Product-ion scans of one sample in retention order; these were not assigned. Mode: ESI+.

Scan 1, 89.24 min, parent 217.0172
mz,intensity
82.9944,3
111.0820,12
115.0425,13
135.0014,3
154.9495,30
156.1009,16
157.0157,100
159.2095,4
161.0984,7
171.1474,7
173.0360,52
174.1024,4
175.0317,10
175.9600,6
194.0692,3
198.0531,6
199.1208,42
200.1344,8

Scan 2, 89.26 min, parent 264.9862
mz,intensity
95.0850,1
97.1009,1
221.9924,7
222.9764,100
223.9779,31
224.9784,4
241.9876,2
247.2416,3
247.9711,2
251.9828,1
264.9866,64

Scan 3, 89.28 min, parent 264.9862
mz,intensity
81.1001,7
105.0228,5
123.0508,6
134.9608,9
149.1255,10
163.1831,8
177.2172,10
205.1461,13
207.1800,9
219.2548,7
221.1600,8
222.2782,6
223.2033,5
229.2478,10
237.2272,8
246.2610,18
247.2192,100
248.1221,9

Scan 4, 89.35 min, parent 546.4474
mz,intensity
341.2890,7
403.2390,5
447.4553,29
458.3958,7
459.5124,8
461.1741,12
464.2448,5
465.1919,12
486.4950,26
487.4178,12
488.4155,13
489.2297,12
503.3215,5
511.3656,8
527.8699,6
528.5587,58
529.4669,100
530.3577,6

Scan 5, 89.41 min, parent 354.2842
mz,intensity
102.9887,100
122.9213,1
175.0461,48
182.0927,2
266.7223,2
269.1525,2
269.9660,1
271.9877,3
280.1902,2
292.2212,2
294.2159,6
295.0993,4
296.2239,5
297.1852,2
312.2369,2
318.3369,4
336.1852,23
337.2492,29

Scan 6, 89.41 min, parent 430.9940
mz,intensity
98.9838,100
104.9920,74
130.9669,3
149.0444,4
184.9864,4
186.9949,4
208.9529,36
210.9495,23
311.2939,74
312.2979,15
316.9238,4
320.9168,3
342.0197,4
343.0159,8
360.0205,3
361.0242,6
367.8684,3
413.2761,3

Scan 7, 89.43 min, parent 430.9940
mz,intensity
105.0229,9
208.8910,9
237.0443,19
311.3029,100
312.2734,15
318.9275,31
320.9252,79
343.1004,11
346.1304,8
348.9785,42
371.1802,25
372.2542,10
373.1601,15
389.2070,10
395.1974,7
412.3629,15
413.3057,49
414.1978,7

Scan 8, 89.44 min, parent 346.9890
mz,intensity
104.9920,100
123.0803,20
164.9232,12
174.8089,12
184.9856,13
207.9623,13
220.7874,13
300.8839,13
321.1169,12
342.7117,14

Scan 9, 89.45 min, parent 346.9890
mz,intensity
109.0732,8
177.0316,8
187.0056,21
197.1732,6
259.2612,9
262.0646,9
265.0122,35
273.1613,7
285.2266,11
287.1618,33
289.1009,32
301.2876,16
305.0746,29
307.2636,6
311.0867,14
319.2668,13
329.3976,100
330.2410,11

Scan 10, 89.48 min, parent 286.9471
mz,intensity
104.9919,100
124.9997,1
155.0670,1
160.9773,1
177.0672,11
204.9566,2
205.0452,3
224.9666,2
229.9740,1
269.1895,1

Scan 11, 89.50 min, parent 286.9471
mz,intensity
104.9340,100
177.0785,8
181.1955,3
183.1494,7
205.0742,15
213.1891,9
227.1144,17
228.0681,7
229.0609,24
243.1872,8
244.0280,10
245.2401,8
251.1884,8
259.2246,7
268.2243,14
269.2406,35
270.2350,9
278.0733,5

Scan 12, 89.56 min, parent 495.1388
mz,intensity
104.9920,1
217.0170,2
259.0645,100
383.1400,11
413.3381,1
439.2026,40

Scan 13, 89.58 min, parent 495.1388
mz,intensity
239.2713,2
259.0177,100
383.2727,6
389.2050,2
410.1418,2
413.2478,8
421.3433,4
434.4748,5
435.2913,14
436.2514,2
437.3080,6
439.2200,91
451.3080,2
453.0647,2
459.4727,3
476.4508,9
477.4297,21
478.4218,3

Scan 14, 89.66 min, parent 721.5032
mz,intensity
97.8757,5
99.0972,5
106.0079,6
124.9980,6
125.1630,5
131.8465,6
184.0731,100
185.0766,11
213.8857,6
228.1708,6
264.1660,6
319.2557,5
323.9644,8
400.9972,10
625.4684,7

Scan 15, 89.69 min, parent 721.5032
mz,intensity
184.0181,22
464.4594,16
537.7632,10
548.0731,11
591.5140,9
606.5654,11
635.5664,9
636.9268,27
639.5564,22
647.5498,10
659.1297,12
660.8970,15
661.5764,74
663.4497,38
685.6061,24
702.6198,31
703.7322,100
704.6937,18

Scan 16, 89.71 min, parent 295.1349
mz,intensity
116.9679,37
138.0001,62
156.9653,23
162.0016,22
178.9741,47
179.0261,100
180.9149,33
187.0505,23
207.0996,43
213.0098,50
221.1159,52
235.1288,62
237.0196,24
237.0578,43
237.1096,67
277.1385,73
277.1642,34
277.2099,51

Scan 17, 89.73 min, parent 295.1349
mz,intensity
123.0527,10
137.1507,6
177.0596,5
179.0900,15
181.1093,6
195.2210,8
207.1565,10
211.1110,6
221.1935,7
235.1906,34
237.1354,35
239.1855,5
249.2073,9
253.2460,8
259.2849,12
276.2366,7
277.1908,100
278.2584,20

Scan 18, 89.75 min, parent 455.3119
mz,intensity
209.1737,11
315.1785,32
323.2379,12
325.1671,12
329.1707,30
359.0989,10
367.2740,19
370.1746,15
371.1764,19
373.1383,76
381.3025,22
395.2483,45
396.3189,17
397.3391,24
419.4534,10
437.2799,100
438.2882,33
447.1052,10

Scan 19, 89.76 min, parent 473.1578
mz,intensity
103.0749,11
104.9918,7
116.9675,17
134.1181,4
195.0358,100
197.0735,4
237.0826,28
255.1186,5
267.1180,4
281.1321,4
296.9428,9
305.0923,12
319.1059,6
343.1985,4
361.1558,61
388.3784,4
398.8167,4
417.2184,82

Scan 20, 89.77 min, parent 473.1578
mz,intensity
194.9879,6
237.0741,100
330.2899,3
385.2968,5
388.0892,5
389.0967,4
391.0831,9
399.1860,3
413.3336,16
414.2396,4
415.3263,10
417.2864,76
427.4532,3
429.4771,4
437.3348,5
454.3898,6
455.4216,36
456.3584,6

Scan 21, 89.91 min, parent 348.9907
mz,intensity
123.0286,8
151.1224,5
179.0725,3
186.9970,8
209.1276,6
233.0791,5
261.2657,6
266.9924,15
277.1023,4
289.1567,18
291.1339,16
293.1881,4
303.3534,4
305.2970,15
307.0819,6
321.2030,4
331.1836,100
332.1312,14

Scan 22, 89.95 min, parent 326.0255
mz,intensity
98.9838,13
137.0575,2
153.0698,3
163.0343,4
174.9915,3
197.0774,2
216.9886,3
223.9944,24
224.9786,53
229.1022,2
233.0356,4
245.1468,3
249.9738,11
251.0465,2
266.0052,15
266.9865,100
267.0111,18
267.9928,7

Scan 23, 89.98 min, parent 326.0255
mz,intensity
133.0368,8
137.0341,7
177.0551,4
183.1102,4
195.0831,5
197.0815,14
239.2369,5
245.0721,14
251.0168,42
253.1322,9
266.1301,7
267.0324,100
268.2014,4
269.1647,4
285.1390,9
308.2195,9
309.2621,33
318.3064,4

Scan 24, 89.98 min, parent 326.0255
mz,intensity
222.9934,3
223.9778,7
224.9786,34
233.1645,1
248.9729,2
265.0044,3
266.0056,38
266.9890,100

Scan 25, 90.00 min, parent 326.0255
mz,intensity
181.1273,4
193.1059,6
225.1960,4
237.1293,4
251.2344,4
253.1857,4
263.3165,7
265.0111,19
265.9464,100
266.9844,31
268.1591,8
284.2787,5
289.3011,5
290.3006,8
291.1948,4
307.2116,36
308.1722,38
309.1273,16

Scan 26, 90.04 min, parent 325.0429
mz,intensity
123.0500,8
180.9933,8
192.9846,10
194.9076,9
211.0965,5
237.1171,10
242.9641,10
264.1486,14
265.0133,90
266.0769,25
267.0456,21
279.2058,11
282.3225,6
283.2008,11
289.3052,14
306.1923,26
307.1833,100
308.1456,15

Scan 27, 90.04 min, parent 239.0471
mz,intensity
116.9678,83
117.9711,35
118.9743,3
134.9785,4
138.0003,44
138.9845,3
156.0110,4
162.0002,20
164.1427,3
179.0268,33
180.0113,4
180.9947,29
182.1535,15
195.0359,40
196.0393,100
196.1691,4
197.0405,50
222.1858,3

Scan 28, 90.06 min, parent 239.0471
mz,intensity
89.0911,2
123.1394,2
124.0962,2
133.0282,4
138.1315,3
151.1978,2
175.1476,1
177.1396,2
179.0426,68
181.1237,2
193.2223,5
195.0395,44
196.0396,100
197.0324,39
203.1612,3
220.2658,4
221.1770,35
222.1491,10

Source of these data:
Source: Homo sapiens
Instrument: LTQ Orbitrap Velos
Preparation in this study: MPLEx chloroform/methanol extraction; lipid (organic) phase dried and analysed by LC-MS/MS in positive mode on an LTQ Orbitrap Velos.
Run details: material: Calu-3 2B4 cells; time: 3 hours; treatment: MERS-CoV delta4b mutant infection; method: lipidomics, positive mode
Data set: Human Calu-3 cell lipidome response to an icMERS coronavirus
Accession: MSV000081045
